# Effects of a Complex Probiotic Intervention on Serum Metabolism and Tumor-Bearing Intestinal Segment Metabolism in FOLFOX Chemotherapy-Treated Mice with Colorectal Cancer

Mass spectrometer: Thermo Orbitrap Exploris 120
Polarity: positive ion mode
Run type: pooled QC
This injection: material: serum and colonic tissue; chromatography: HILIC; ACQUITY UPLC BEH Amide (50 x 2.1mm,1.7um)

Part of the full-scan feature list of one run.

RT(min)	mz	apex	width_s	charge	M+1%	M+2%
0.40	343.227	9.7e6	3	-	-	-
0.40	233.129	8.2e6	3	-	-	-
0.40	341.209	6.5e6	3	1	22	-
0.40	174.079	4.2e6	3	-	-	-
0.41	173.071	8.9e7	3	1	10	-
0.41	303.232	2.1e7	2	1	22	-
0.41	175.087	2.0e7	3	1	12	-
0.41	108.056	5.5e6	11	-	-	-
0.41	327.232	5.3e6	3	1	31	-
0.41	158.060	5.3e6	5	1	10	-
0.41	505.307	4.6e6	2	-	-	-
0.42	302.305	2.3e7	3	-	-	-
0.42	192.159	2.2e7	3	1	9	-
0.42	288.290	1.6e7	2	-	-	-
0.42	346.332	9.1e6	2	-	-	-
0.42	209.138	5.2e6	3	-	-	-
0.42	902.576	3.9e6	3	1	49	18
0.43	274.274	3.8e8	2	1	17	-
0.43	318.300	3.0e8	3	1	20	-
0.43	362.327	7.5e7	2	1	23	-
0.43	74.096	2.0e7	14	1	5	-
0.43	89.071	1.1e7	3	-	-	-
0.43	802.622	4.8e6	3	-	-	-
0.43	100.076	4.7e6	3	-	-	-
0.43	304.285	4.5e6	3	1	19	-
0.44	246.243	1.4e7	3	-	-	-
0.44	728.604	7.0e6	2	-	-	-
0.44	290.269	5.5e6	2	-	-	-
0.45	703.575	6.0e7	9	1	42	18
0.45	700.573	3.6e7	3	-	-	-
0.45	195.123	3.3e7	3	1	8	-
0.45	406.353	2.0e7	3	1	24	-
0.45	151.097	8.1e6	3	-	-	-
0.45	807.638	7.6e6	7	1	49	-
0.45	217.105	6.1e6	3	-	-	-
0.45	535.035	5.3e6	3	1	28	-
0.45	218.092	4.2e6	7	1	10	-
0.45	805.624	3.7e6	7	-	-	-
0.47	123.055	6.4e7	3	1	7	-
0.47	127.080	3.4e7	3	-	-	-
0.47	218.211	1.9e7	3	1	13	-
0.47	813.684	1.6e7	9	1	49	16
0.47	239.149	1.3e7	3	1	12	-
0.47	811.669	9.7e6	8	1	50	-
0.47	731.607	7.6e6	9	1	46	14
0.47	253.143	4.0e6	3	1	14	-
0.47	256.175	3.9e6	3	-	-	-
0.48	282.279	1.4e7	3	1	20	-
0.48	300.290	1.3e7	3	1	18	-
0.48	283.175	8.5e6	3	1	13	-
0.48	300.202	7.2e6	3	1	12	-
0.48	262.238	5.9e6	3	1	16	-
0.48	450.379	4.6e6	3	-	-	-
0.50	344.228	1.5e7	4	1	14	3
0.50	111.055	6.4e6	5	-	-	-
0.50	327.201	5.5e6	3	1	15	-
0.50	87.401	4.1e6	5	-	-	-
0.51	388.254	2.0e7	3	1	19	3
0.53	846.637	2.0e7	3	1	59	-
0.53	432.280	1.7e7	3	1	24	4
0.53	874.668	5.6e6	3	1	56	-
0.53	872.652	4.1e6	3	1	57	-
0.53	84.285	4.1e6	12	-	-	-
0.54	818.605	4.2e7	3	1	52	-
0.54	848.654	3.2e7	3	1	53	-
0.54	854.569	2.5e7	3	1	54	-
0.54	822.636	1.9e7	3	1	47	-
0.54	476.306	1.3e7	3	1	25	-
0.54	816.590	1.2e7	3	1	49	-
0.54	804.590	8.2e6	3	1	46	-
0.54	876.683	6.5e6	3	1	49	-
0.54	852.684	5.2e6	3	1	55	23
0.54	878.699	4.3e6	3	1	65	-
0.54	153.066	4.3e6	3	-	-	-
0.54	878.570	4.1e6	2	-	-	-
0.55	766.574	4.1e7	3	1	50	-
0.55	794.605	3.9e7	3	1	50	-
0.55	790.574	2.4e7	3	1	57	-
0.55	820.621	2.1e7	3	1	48	-
0.55	792.590	2.0e7	3	1	48	-
0.55	860.615	1.6e7	3	1	51	-
0.55	856.582	1.5e7	3	1	45	-
0.55	824.653	1.4e7	3	1	46	21
0.55	858.599	9.1e6	3	1	52	-
0.55	862.630	7.8e6	3	1	49	-
0.55	780.590	6.3e6	3	1	40	-
0.55	520.333	5.8e6	4	1	28	-
0.55	872.556	5.8e6	3	1	47	29
0.55	86.952	5.1e6	3	-	-	-
0.55	864.644	3.4e6	3	1	48	-
0.56	810.600	1.1e9	3	1	51	19
0.56	834.600	7.5e8	3	1	53	20
0.56	832.584	2.4e8	3	1	53	-
0.56	90.067	5.1e7	3	-	-	-
0.56	89.619	5.0e7	4	-	-	-
0.56	92.734	3.6e7	3	-	-	-
0.56	830.568	3.2e7	3	1	54	-
0.56	820.584	3.2e7	3	1	55	27
0.56	90.179	2.7e7	3	1	4	-
0.56	89.731	2.6e7	3	-	-	-
0.56	838.629	2.2e7	3	1	44	16
0.56	776.558	2.1e7	3	1	46	-
0.56	824.615	1.5e7	3	1	51	19
0.56	92.510	1.2e7	3	-	-	-
0.56	87.063	8.7e6	3	1	10	-
0.56	89.955	6.5e6	3	-	-	-
0.56	848.555	5.9e6	3	1	65	34
0.56	774.542	4.6e6	3	1	56	-
0.56	92.957	4.3e6	3	-	-	-
0.58	806.569	1.3e9	3	1	52	-
0.58	796.584	3.4e7	3	1	50	24
0.58	804.552	2.4e7	3	1	52	-
0.58	768.589	2.3e7	3	1	45	-
0.58	828.551	1.8e7	3	1	50	-
0.58	87.400	1.7e7	3	-	-	-
0.58	748.527	1.2e7	3	1	48	-
0.58	752.558	1.2e7	4	1	46	29
0.58	844.524	1.0e7	3	1	60	-
0.58	89.843	9.7e6	3	-	-	-
0.58	778.573	8.9e6	4	1	47	-
0.59	782.569	9.5e8	3	1	49	-
0.59	86.953	4.6e7	3	-	-	-
0.59	800.615	3.2e7	4	1	45	19
0.59	87.064	2.3e7	3	-	-	-
0.59	304.300	1.7e7	3	1	24	-
0.59	84.397	8.9e6	3	-	-	-
0.59	724.526	8.0e6	4	1	53	23
0.59	820.525	6.6e6	3	1	48	-
0.59	742.575	6.0e6	3	1	33	-
0.59	750.541	5.7e6	4	1	47	-
0.59	90.291	3.6e6	5	-	-	-
0.60	786.600	1.3e9	4	1	48	22
0.60	784.583	5.1e8	4	1	44	-
0.60	87.401	6.2e7	3	-	-	-
0.60	87.288	9.7e6	3	-	-	-
0.60	824.557	8.8e6	4	1	61	29
0.60	744.591	7.8e6	5	1	50	-
0.60	87.624	4.8e6	5	-	-	-
0.61	772.584	5.8e7	4	1	48	-
0.61	84.621	1.7e7	2	-	-	-
0.61	746.606	1.5e7	4	1	55	11
0.61	770.568	7.7e6	5	1	50	-
0.62	758.569	2.5e9	5	1	46	-
0.62	760.582	1.1e9	5	1	38	10
0.62	84.397	5.5e7	3	-	-	-
0.62	756.553	4.2e7	4	1	50	-
0.62	780.552	4.0e7	4	1	47	-
0.62	796.525	1.8e7	6	1	46	-
0.62	798.537	8.6e6	4	-	-	-
0.62	81.619	5.9e6	3	-	-	-
0.62	184.073	5.7e6	6	-	-	-
0.62	769.555	3.7e6	5	-	-	-
0.62	84.733	3.6e6	4	-	-	-
0.63	734.569	1.8e8	5	1	46	11
0.63	732.553	1.8e7	5	1	45	-
0.63	744.554	1.4e7	5	1	44	-
0.63	746.568	8.7e6	5	1	46	-
0.63	730.538	5.8e6	4	1	47	-
0.63	720.590	4.7e6	5	1	39	-
0.63	81.731	3.8e6	5	-	-	-
0.64	84.286	1.1e8	3	-	-	-
0.64	84.397	5.1e7	5	-	-	-
0.64	748.583	4.3e6	5	1	49	-
0.64	720.553	3.8e6	5	1	35	-
0.66	111.055	4.5e6	3	-	-	-
0.67	704.579	5.4e6	7	-	-	-
0.71	111.055	5.1e6	3	1	8	-
0.75	74.096	1.3e7	10	-	-	-
0.75	230.248	6.0e6	5	1	15	-
0.75	111.055	5.2e6	17	-	-	-
0.85	74.096	1.3e7	5	-	-	-
0.86	188.201	4.0e6	7	1	12	-
0.88	74.096	1.2e7	5	-	-	-
0.94	74.097	1.1e7	5	-	-	-
0.96	150.113	3.7e6	3	1	6	-
1.04	235.108	6.1e6	5	1	14	-
1.04	218.081	4.2e6	5	1	12	-
1.05	184.064	4.3e6	6	1	5	4
1.06	139.050	5.0e6	5	1	6	-
1.14	154.061	5.9e6	5	1	7	-
1.14	286.103	5.2e6	5	1	13	-
1.15	113.035	4.2e6	2	1	4	-
1.19	74.096	1.2e7	19	-	-	-
1.22	114.066	9.5e7	3	-	-	-
1.22	285.047	5.8e6	21	-	-	-
1.22	283.050	3.6e6	20	-	-	-
1.23	711.070	3.3e7	19	1	11	-
1.23	709.073	1.7e7	18	1	10	-
1.23	177.043	7.9e6	15	-	-	-
1.23	1192.094	4.9e6	19	1	18	107
1.23	1196.088	4.5e6	19	-	-	-
1.23	444.056	4.1e6	19	-	-	-
1.23	287.044	3.6e6	21	-	-	-
1.24	713.067	3.9e7	19	1	10	77
1.24	717.061	1.7e7	19	1	7	43
1.24	338.050	1.6e7	16	-	-	-
1.24	340.047	1.3e7	16	-	-	-
1.24	336.053	8.2e6	17	-	-	-
1.24	179.040	7.5e6	15	-	-	-
1.24	342.044	5.5e6	15	-	-	-
1.24	446.053	4.7e6	18	-	-	-
1.24	707.076	4.0e6	18	1	8	-
1.25	115.069	7.5e6	6	1	2	-
1.25	227.125	6.3e6	5	1	9	-
1.26	114.066	1.7e8	5	1	0	-
1.26	250.105	5.3e6	5	1	9	-
1.27	137.046	7.6e7	7	1	6	-
1.46	155.174	8.2e6	3	1	6	-
1.48	426.358	1.6e7	11	1	27	-
1.52	803.606	3.5e6	13	1	57	-
1.54	805.621	1.1e7	14	1	50	-
1.55	424.342	7.5e6	9	1	28	-
1.56	807.636	2.4e7	11	1	52	27
1.57	400.342	9.9e6	8	1	26	4
1.59	813.683	6.1e7	10	1	52	15
1.59	398.326	3.7e6	8	1	28	-
1.60	811.668	3.4e7	9	1	51	-
1.60	799.668	6.3e6	9	1	52	-
1.68	78.175	7.5e6	2	-	-	-
1.69	194.081	8.4e6	3	-	-	-
1.69	190.050	6.7e6	2	-	-	-
1.70	757.621	1.5e7	4	1	46	-
1.70	785.652	1.4e7	12	1	55	-
1.70	759.636	1.1e7	4	1	46	11
1.70	81.290	8.6e6	2	-	-	-
1.70	783.637	8.4e6	9	1	46	-
1.70	370.295	8.4e6	5	1	24	-
1.70	755.605	6.1e6	3	1	45	-
1.70	81.401	4.3e6	3	-	-	-
1.70	743.605	3.7e6	4	1	49	-
1.71	731.605	1.9e8	5	1	46	12
1.71	729.590	6.3e7	5	1	45	-
1.71	727.573	1.2e7	4	1	44	-
1.71	372.311	1.0e7	4	1	23	3
1.71	78.398	7.6e6	3	-	-	-
1.71	745.622	7.2e6	4	1	47	10
1.71	753.588	4.0e6	4	1	46	-
1.74	725.556	2.8e7	7	1	44	-
1.74	717.589	2.5e7	5	1	48	12
1.74	741.530	2.1e7	7	1	45	17
1.74	368.279	3.8e6	5	1	29	-
1.75	78.175	8.8e7	3	-	-	-
1.75	184.073	8.4e6	7	-	-	-
1.76	703.574	2.0e9	7	1	44	11
1.76	701.559	1.5e8	6	1	43	-
1.76	78.175	9.0e7	5	-	-	-
1.76	78.287	3.9e7	6	-	-	-
1.76	78.398	9.3e6	4	-	-	-
1.76	77.951	7.2e6	6	-	-	-
1.76	722.546	3.5e6	6	2	85	-
1.78	689.559	1.0e8	6	1	41	10
1.78	76.618	4.7e6	5	-	-	-
1.79	568.339	1.6e8	6	1	34	-
1.79	300.199	3.8e6	5	1	20	-
1.80	544.339	2.4e8	5	1	32	-
1.80	675.543	3.1e7	6	1	41	11
1.80	566.322	5.9e6	5	1	32	-
1.80	1092.707	5.7e6	3	-	-	-
1.80	1111.672	5.1e6	5	-	-	-
1.80	344.279	4.1e6	5	1	20	-
1.81	524.370	4.5e8	5	1	29	5
1.81	608.464	1.6e7	6	1	36	7
1.81	1067.702	1.5e7	5	1	57	34
1.81	562.327	6.8e6	4	-	-	-
1.82	1047.733	1.6e7	4	1	44	15
1.82	480.344	1.3e7	5	1	26	4
1.82	606.449	4.3e6	5	1	35	-
1.84	522.355	2.6e8	5	1	28	-
1.84	1043.702	4.0e7	3	1	55	-
1.84	74.096	7.9e6	6	-	-	-
1.85	1041.685	3.2e7	4	-	-	-
1.85	510.355	2.2e7	5	1	27	-
1.85	542.321	1.8e7	5	1	29	-
1.85	558.295	1.0e7	5	1	26	-
1.85	580.433	9.7e6	5	1	33	7
1.85	578.417	3.8e6	5	1	36	8
1.86	520.340	7.1e8	5	1	29	-
1.86	1015.672	9.2e7	3	1	56	-
1.86	534.295	1.3e7	4	1	25	8
1.86	112.050	1.1e7	4	-	-	-
1.86	466.329	4.9e6	5	1	21	-
1.86	723.430	4.7e6	3	1	39	-
1.86	747.430	4.4e6	4	1	45	-
1.86	112.853	3.6e6	3	-	-	-
1.86	184.069	3.5e6	6	-	-	-
1.87	496.339	9.7e8	5	1	27	5
1.87	991.672	6.0e7	4	1	52	17
1.87	518.322	2.3e7	5	1	30	-
1.87	526.292	1.3e7	5	1	33	6
1.88	1063.672	7.6e7	3	1	61	-
1.88	1039.671	5.4e7	5	1	64	-
1.88	1087.672	3.6e7	5	1	59	-
1.88	552.402	1.6e7	5	1	33	-
1.88	502.292	1.2e7	4	1	23	-
1.88	494.324	1.2e7	5	1	30	-
1.88	572.370	7.9e6	5	1	34	18
1.89	568.339	6.5e8	5	1	34	8
1.89	538.386	3.8e7	4	1	31	6
1.89	550.386	3.5e7	4	1	30	-
1.89	590.321	1.5e7	4	1	34	10
1.89	1135.672	1.4e7	3	1	72	35
1.89	606.295	9.0e6	4	1	33	15
1.90	1111.672	3.1e7	3	1	67	36
1.90	566.322	1.5e7	4	1	36	-
1.90	582.294	7.6e6	4	1	33	-
1.90	719.569	6.7e6	4	1	41	-
1.90	438.298	4.5e6	5	1	26	-
1.91	544.339	7.3e8	4	1	32	-
1.91	546.354	1.2e8	5	1	27	-
1.91	1047.733	1.1e8	4	1	55	18
1.91	1067.703	9.7e7	3	1	61	30
1.91	1091.703	6.5e7	3	1	60	25
1.91	1089.685	2.7e7	4	1	63	-
1.91	548.371	2.2e7	5	1	35	-
1.91	562.326	1.6e7	5	1	27	-
1.91	536.371	5.6e6	5	1	35	-
1.91	560.311	5.3e6	5	1	26	-
1.91	1061.747	4.0e6	3	1	58	-
1.91	1073.749	3.8e6	3	1	53	47
1.91	116.416	3.7e6	3	-	-	-
1.92	524.371	1.7e9	4	1	29	5
1.92	1065.685	3.9e7	5	1	59	-
1.92	902.575	6.8e6	3	1	44	-
1.92	928.589	4.5e6	3	-	-	-
1.94	522.355	8.4e8	4	1	27	-
1.94	904.590	1.0e8	3	1	53	15
1.94	1045.717	9.0e7	3	1	51	-
1.94	627.534	3.8e7	3	1	49	12
1.94	887.563	2.3e7	3	1	51	16
1.94	1033.718	5.9e6	3	1	74	-
1.94	100.511	4.2e6	3	-	-	-
1.95	1043.702	1.4e8	3	1	57	-
1.95	510.355	7.0e7	5	1	29	5
1.95	1031.700	4.9e6	3	1	42	-
1.95	115.968	4.7e6	3	3	33	-
1.96	1019.702	9.2e7	3	1	52	14
1.96	1041.685	8.5e7	3	1	52	-
1.96	876.559	1.6e7	3	1	52	-
1.96	1029.686	7.3e6	3	1	59	-
1.96	599.501	6.1e6	2	-	-	-
1.96	110.185	5.0e6	3	-	-	-
1.97	520.340	1.8e9	4	1	29	-
1.97	1039.672	1.1e8	3	1	57	-
1.97	542.322	2.3e7	5	1	30	-
1.97	558.295	1.4e7	5	1	28	-
1.97	1005.685	1.1e7	3	1	58	-
1.97	508.340	8.3e6	5	1	32	-
1.97	110.297	5.5e6	2	-	-	-
1.97	115.520	3.9e6	3	-	-	-
1.97	1037.655	3.5e6	6	1	76	-
1.98	1015.672	3.9e8	3	1	53	28
1.98	526.292	4.5e7	3	1	30	6
1.98	112.853	1.7e7	3	-	-	-
1.98	1021.625	1.1e7	3	1	62	25
1.98	878.573	8.2e6	3	1	55	-
1.98	1045.625	4.1e6	3	-	-	-
1.99	496.340	3.6e9	5	1	27	5
1.99	991.672	4.9e8	4	1	54	17
1.99	502.292	4.7e7	3	1	26	-
1.99	880.590	1.5e7	3	1	46	-
1.99	997.625	1.1e7	3	1	50	30
1.99	110.298	1.1e7	3	-	-	-
1.99	1013.655	1.1e7	4	1	67	-
1.99	603.535	7.9e6	3	-	-	-
1.99	478.328	4.4e6	5	1	51	-
2.00	518.322	6.2e7	5	1	29	-
2.00	534.295	3.4e7	5	1	29	-
2.00	852.559	2.2e7	3	1	47	22
2.00	989.656	2.1e7	3	1	53	-
2.00	977.653	1.6e7	3	1	52	19
2.00	575.503	1.1e7	2	1	38	21
2.00	835.532	6.9e6	2	1	46	24
2.00	510.391	6.6e6	4	1	22	-
2.00	1003.711	3.8e6	3	-	-	-
2.01	494.324	7.9e7	3	1	29	-
2.01	482.324	6.9e7	3	1	26	4
2.01	480.309	3.0e7	3	1	25	-
2.01	508.376	2.6e7	3	1	26	-
2.01	975.638	7.9e6	3	1	47	-
2.02	137.046	1.2e7	5	1	5	-
2.02	973.625	1.1e7	3	1	55	-
2.02	506.361	3.8e6	3	1	34	-
2.03	478.293	8.6e7	3	1	25	-
2.03	482.360	7.7e7	3	1	27	5
2.03	416.337	4.4e6	3	1	24	-
2.03	414.321	4.3e6	3	1	29	-
2.03	500.275	3.5e6	3	-	-	-
2.05	454.293	4.5e7	3	1	25	4
2.05	468.308	4.0e7	3	1	24	4
2.05	468.343	5.2e6	3	1	26	-
2.05	74.096	4.7e6	4	1	5	-
2.05	307.044	4.5e6	5	1	11	7
2.05	480.344	3.8e6	4	1	28	-
2.05	476.275	3.5e6	3	1	23	-
2.08	584.335	6.5e6	4	1	34	12
2.09	386.290	5.2e6	3	1	23	-
2.09	454.329	3.8e6	3	1	24	4
2.11	560.335	1.1e7	3	1	31	-
2.15	540.366	8.4e6	3	1	28	5
2.21	512.335	5.7e6	4	1	26	5
